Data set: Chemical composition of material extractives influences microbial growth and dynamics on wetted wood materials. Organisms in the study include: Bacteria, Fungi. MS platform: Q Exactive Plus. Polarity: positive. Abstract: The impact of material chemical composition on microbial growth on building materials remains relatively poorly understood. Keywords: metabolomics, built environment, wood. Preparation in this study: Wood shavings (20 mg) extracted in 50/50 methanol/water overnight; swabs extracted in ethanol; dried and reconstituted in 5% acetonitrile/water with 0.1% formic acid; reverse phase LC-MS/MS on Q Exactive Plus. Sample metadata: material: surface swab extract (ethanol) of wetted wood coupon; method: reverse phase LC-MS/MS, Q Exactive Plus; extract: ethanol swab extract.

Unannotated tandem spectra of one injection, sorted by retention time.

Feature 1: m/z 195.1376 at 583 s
MZ | 72.9370 | 81.0334 | 83.9297 | 85.9453 | 89.0597 | 112.9665 | 113.9407 | 113.9635 | 119.0855 | 126.9719 | 131.9510 | 133.0860 | 135.0437 | 149.0232 | 151.0750 | 163.0751 | 177.0910 | 195.1380
I | 16 | 9 | 8 | 4 | 26 | 11 | 15 | 100 | 8 | 7 | 7 | 8 | 8 | 12 | 4 | 34 | 10 | 7

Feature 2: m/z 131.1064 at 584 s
MZ | 68.9934 | 72.9371 | 73.0646 | 75.0260 | 77.9987 | 78.9988 | 83.9966 | 87.0039 | 88.0041 | 89.0594 | 91.0540 | 97.0094 | 98.9612 | 112.9666 | 113.9635 | 114.9655 | 115.9639 | 127.9792
I | 4 | 9 | 11 | 10 | 10 | 20 | 4 | 9 | 28 | 7 | 3 | 3 | 4 | 4 | 100 | 3 | 52 | 9

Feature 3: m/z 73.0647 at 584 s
MZ | 56.4601 | 66.0779 | 67.1311 | 73.0647
I | 12 | 14 | 14 | 100

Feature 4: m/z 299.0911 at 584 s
MZ | 95.0848 | 103.1355 | 107.0492 | 147.0444 | 186.2216 | 238.0616 | 239.0682 | 240.2327 | 266.0572 | 284.0677 | 299.0881
I | 4 | 4 | 6 | 5 | 9 | 6 | 7 | 24 | 21 | 29 | 100

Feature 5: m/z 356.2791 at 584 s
MZ | 70.0758 | 75.0259 | 106.8791 | 118.0777 | 123.0438 | 133.0646 | 133.1011 | 159.0801 | 160.1242 | 161.0958 | 162.0993 | 175.1117 | 176.1193 | 177.0909 | 181.0503 | 203.1802 | 249.1846 | 250.1886
I | 2 | 7 | 2 | 16 | 7 | 3 | 4 | 4 | 8 | 99 | 2 | 3 | 37 | 42 | 2 | 2 | 100 | 9

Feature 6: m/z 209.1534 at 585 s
MZ | 59.0492 | 73.0646 | 84.9595 | 85.9633 | 93.0698 | 109.0648 | 109.1014 | 121.0647 | 121.1009 | 125.9858 | 131.0852 | 133.1010 | 139.0753 | 149.0597 | 151.1121 | 153.0903 | 191.0698 | 191.1048
I | 29 | 4 | 100 | 5 | 5 | 5 | 4 | 7 | 4 | 21 | 5 | 12 | 12 | 12 | 11 | 5 | 5 | 4

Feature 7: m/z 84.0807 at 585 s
MZ | 53.0025 | 56.0496 | 84.0805
I | 21 | 36 | 100

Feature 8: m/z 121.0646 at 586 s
MZ | 77.0385 | 79.0541 | 91.0543 | 93.0699 | 121.0647
I | 13 | 25 | 78 | 15 | 100

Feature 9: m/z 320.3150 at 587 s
MZ | 57.0699 | 108.8968 | 137.0226 | 137.0595 | 138.0635 | 151.0394 | 151.0755 | 152.0791 | 167.9631 | 186.2214 | 187.2248
I | 3 | 4 | 3 | 25 | 4 | 6 | 15 | 7 | 3 | 100 | 6

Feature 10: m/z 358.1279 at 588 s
MZ | 75.0260 | 137.0596 | 147.0434 | 161.0959 | 162.0993 | 167.0701 | 180.1746 | 191.0711 | 204.0656 | 224.1646 | 248.0916 | 250.1879 | 269.0805 | 284.0675 | 299.0910 | 300.0944 | 301.1056 | 358.1285
I | 18 | 4 | 12 | 7 | 6 | 6 | 2 | 8 | 6 | 2 | 7 | 6 | 10 | 3 | 100 | 9 | 9 | 3

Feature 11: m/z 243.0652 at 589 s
MZ | 133.1012 | 139.1110 | 141.9581 | 160.9892 | 190.8725 | 200.2368 | 201.2404 | 202.2444 | 215.0706 | 243.0643
I | 9 | 6 | 12 | 7 | 6 | 7 | 100 | 8 | 24 | 10

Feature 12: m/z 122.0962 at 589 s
MZ | 56.9651 | 61.0075 | 70.0126 | 70.9804 | 77.0204 | 79.0178 | 79.0541 | 81.0699 | 86.0256 | 88.0231 | 95.0489 | 122.0964
I | 43 | 87 | 100 | 1 | 6 | 39 | 1 | 4 | 6 | 3 | 4 | 28

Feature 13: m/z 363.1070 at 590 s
MZ | 50.0770 | 84.9882 | 137.0593 | 149.0236 | 153.0545 | 163.1119 | 167.0701 | 181.0490 | 182.0520 | 219.0559 | 289.1069 | 290.7281 | 317.0990
I | 3 | 3 | 38 | 4 | 25 | 4 | 21 | 100 | 5 | 3 | 15 | 4 | 4

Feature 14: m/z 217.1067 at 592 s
MZ | 55.0543 | 67.0540 | 69.0697 | 81.0698 | 83.0489 | 83.0852 | 89.0593 | 95.0854 | 101.0597 | 107.0854 | 111.0439 | 111.1167 | 121.1009 | 155.0700 | 163.1478 | 173.0806 | 199.0958 | 217.1059
I | 7 | 3 | 8 | 6 | 24 | 5 | 3 | 8 | 13 | 3 | 49 | 6 | 3 | 100 | 3 | 81 | 7 | 60

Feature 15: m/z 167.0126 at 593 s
MZ | 59.0492 | 73.0648 | 84.9596 | 85.9453 | 89.0595 | 93.0699 | 107.0855 | 109.0646 | 111.0207 | 121.0646 | 124.9562 | 125.9643 | 126.9719 | 137.0595 | 142.9668 | 149.0230 | 149.0593 | 149.0963
I | 15 | 39 | 100 | 4 | 4 | 4 | 13 | 4 | 20 | 5 | 14 | 4 | 9 | 11 | 14 | 9 | 5 | 5

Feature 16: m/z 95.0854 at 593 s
MZ | 67.0543 | 71.0533 | 77.0380 | 95.0856
I | 82 | 9 | 13 | 100

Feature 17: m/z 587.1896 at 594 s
MZ | 115.9734 | 123.0440 | 137.0596 | 138.0627 | 151.0755 | 167.0707 | 191.1528 | 271.0964 | 299.0586 | 299.0907 | 300.0944 | 301.0681 | 315.0860 | 334.3446 | 391.1178 | 405.1328 | 406.1364 | 580.7661
I | 2 | 15 | 100 | 5 | 10 | 10 | 3 | 5 | 3 | 17 | 3 | 3 | 4 | 3 | 10 | 21 | 3 | 3

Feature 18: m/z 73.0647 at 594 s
MZ | 54.3645 | 73.0648
I | 13 | 100

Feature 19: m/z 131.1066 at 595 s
MZ | 68.9936 | 70.0125 | 72.9370 | 73.0648 | 75.0260 | 77.9986 | 78.9988 | 83.9967 | 87.0038 | 88.0041 | 89.0596 | 95.0121 | 97.9537 | 98.9612 | 112.9667 | 113.9635 | 115.9639 | 127.9791
I | 3 | 2 | 6 | 10 | 10 | 13 | 19 | 2 | 8 | 28 | 7 | 2 | 2 | 4 | 4 | 100 | 48 | 8

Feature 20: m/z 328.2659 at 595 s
MZ | 75.0260 | 93.0368 | 98.9841 | 117.0731 | 123.0441 | 124.0756 | 137.0593 | 161.0601 | 181.0499 | 269.0436 | 273.0739 | 283.0965 | 286.1071 | 286.2193 | 297.0416 | 301.0710 | 314.0424 | 314.0798
I | 100 | 6 | 79 | 14 | 6 | 5 | 46 | 6 | 5 | 25 | 5 | 6 | 33 | 8 | 5 | 37 | 14 | 15

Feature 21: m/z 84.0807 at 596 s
MZ | 56.0496 | 74.9886 | 84.0804
I | 46 | 23 | 100

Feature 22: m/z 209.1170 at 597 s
MZ | 59.0493 | 73.0643 | 84.9596 | 93.0695 | 95.0855 | 107.0854 | 113.0958 | 121.0655 | 125.0957 | 125.9861 | 135.0796 | 139.0387 | 149.0595 | 151.1114 | 177.0555 | 191.1432 | 196.0137
I | 31 | 3 | 100 | 4 | 3 | 4 | 3 | 3 | 3 | 19 | 3 | 3 | 7 | 4 | 3 | 3 | 3

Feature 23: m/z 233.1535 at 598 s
MZ | 79.0539 | 81.0696 | 83.0490 | 93.0698 | 95.0852 | 105.0699 | 107.0852 | 109.0649 | 111.0439 | 123.0440 | 135.0802 | 145.1006 | 151.0747 | 155.0702 | 172.0169 | 173.0805 | 199.0969 | 217.1065
I | 5 | 18 | 6 | 8 | 8 | 5 | 8 | 5 | 19 | 14 | 15 | 7 | 7 | 39 | 8 | 48 | 5 | 100

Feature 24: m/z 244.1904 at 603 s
MZ | 81.0698 | 83.0853 | 95.0854 | 97.1011 | 107.0855 | 121.1007 | 163.1478 | 171.0196 | 172.0097 | 173.1321 | 180.0252 | 180.1743 | 181.1585 | 189.0307 | 198.1847 | 208.1691 | 209.1731 | 226.1797
I | 22 | 10 | 15 | 8 | 13 | 12 | 44 | 20 | 11 | 13 | 25 | 95 | 15 | 10 | 15 | 100 | 8 | 95

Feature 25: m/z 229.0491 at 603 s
MZ | 67.0540 | 77.0108 | 81.0698 | 96.9604 | 101.9642 | 109.1013 | 116.9514 | 118.9617 | 136.8362 | 145.9295 | 145.9541 | 163.9400 | 185.8686 | 195.1378 | 211.0385 | 211.0941 | 229.0492
I | 1 | 2 | 3 | 3 | 6 | 3 | 2 | 2 | 2 | 6 | 4 | 3 | 2 | 2 | 11 | 1 | 100

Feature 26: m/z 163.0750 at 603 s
MZ | 55.0543 | 57.0700 | 77.0384 | 79.0539 | 89.0597 | 103.0540 | 105.0333 | 105.0697 | 107.0489 | 107.0850 | 120.0571 | 121.0644 | 131.0490 | 135.0802 | 136.0835 | 145.0645 | 161.0596 | 163.0751
I | 2 | 4 | 2 | 2 | 5 | 10 | 24 | 6 | 4 | 2 | 1 | 1 | 1 | 67 | 6 | 3 | 4 | 100

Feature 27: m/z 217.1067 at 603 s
MZ | 55.0543 | 67.0542 | 69.0697 | 81.0696 | 83.0489 | 85.0644 | 95.0855 | 101.0594 | 107.0854 | 109.1010 | 111.0439 | 135.1168 | 155.0700 | 156.0733 | 165.0086 | 173.0807 | 199.0965 | 217.1060
I | 4 | 4 | 9 | 5 | 27 | 5 | 9 | 11 | 3 | 10 | 59 | 8 | 100 | 4 | 4 | 77 | 4 | 81

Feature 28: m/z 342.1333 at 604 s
MZ | 75.0260 | 117.0726 | 137.0594 | 152.0707 | 161.0596 | 163.0753 | 164.0705 | 176.0704 | 194.0813 | 200.0712 | 218.0816 | 240.2322 | 245.0795 | 267.1622 | 283.0939 | 300.1205 | 301.1425 | 315.0850
I | 100 | 11 | 91 | 33 | 11 | 9 | 9 | 7 | 9 | 7 | 8 | 31 | 18 | 7 | 6 | 12 | 34 | 7

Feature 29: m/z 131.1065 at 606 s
MZ | 68.9933 | 72.9371 | 73.0647 | 75.0260 | 77.9986 | 78.9988 | 82.9963 | 83.9966 | 87.0040 | 88.0041 | 89.0595 | 91.0539 | 98.9613 | 112.9665 | 113.9636 | 114.9650 | 115.9639 | 127.9790
I | 3 | 6 | 8 | 8 | 11 | 14 | 3 | 3 | 6 | 19 | 7 | 2 | 3 | 5 | 100 | 3 | 42 | 8

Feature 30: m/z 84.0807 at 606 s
MZ | 56.0496 | 84.0805
I | 100 | 75
